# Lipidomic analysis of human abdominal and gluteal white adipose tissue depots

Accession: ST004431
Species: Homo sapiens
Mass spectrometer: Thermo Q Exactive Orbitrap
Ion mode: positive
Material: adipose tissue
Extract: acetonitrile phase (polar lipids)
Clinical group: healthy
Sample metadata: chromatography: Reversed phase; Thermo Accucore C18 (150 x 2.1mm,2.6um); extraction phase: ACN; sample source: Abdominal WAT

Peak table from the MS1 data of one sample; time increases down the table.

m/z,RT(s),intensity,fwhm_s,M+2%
402.8252,1203,5.2e4,29,-
922.7886,1206,1.4e5,11,-
453.1670,1206,5.1e4,64,-
585.4779,1206,4.9e4,16,-
886.7887,1208,8.5e4,21,-
356.3893,1208,5.5e4,43,-
659.5150,1208,5.1e4,45,-
319.2252,1208,4.4e4,16,-
429.8444,1211,5.8e4,35,-
894.8117,1211,4.9e4,16,-
363.2942,1211,4.6e4,21,-
1063.8048,1214,2.5e5,11,-
504.8603,1214,6.3e4,35,-
531.4093,1214,5.8e4,27,-
396.9076,1214,5.3e4,29,-
860.7718,1216,2.2e5,21,-
737.5561,1219,5.0e5,16,-
813.6957,1219,4.0e5,37,-
732.6008,1219,2.2e5,16,-
809.7437,1219,2.1e5,45,-
865.7266,1219,1.7e5,21,-
470.3336,1219,5.3e4,35,-
408.2309,1222,5.4e4,27,-
446.3485,1222,4.9e4,37,-
255.9785,1222,4.7e4,21,-
481.2850,1222,4.6e4,32,-
483.3425,1222,4.6e4,19,-
409.2725,1222,4.4e4,40,-
834.7561,1224,3.3e5,40,-
839.7119,1224,2.9e5,37,20
924.8035,1227,1.7e5,21,-
929.7589,1227,1.7e5,21,-
782.7246,1230,3.3e5,19,-
787.6796,1230,3.1e5,40,-
808.7402,1232,4.6e5,43,-
570.4379,1232,5.6e4,21,-
613.5611,1232,4.7e4,45,-
542.9289,1235,4.7e4,43,-
1100.8141,1238,2.4e5,11,-
372.1668,1238,5.5e4,101,-
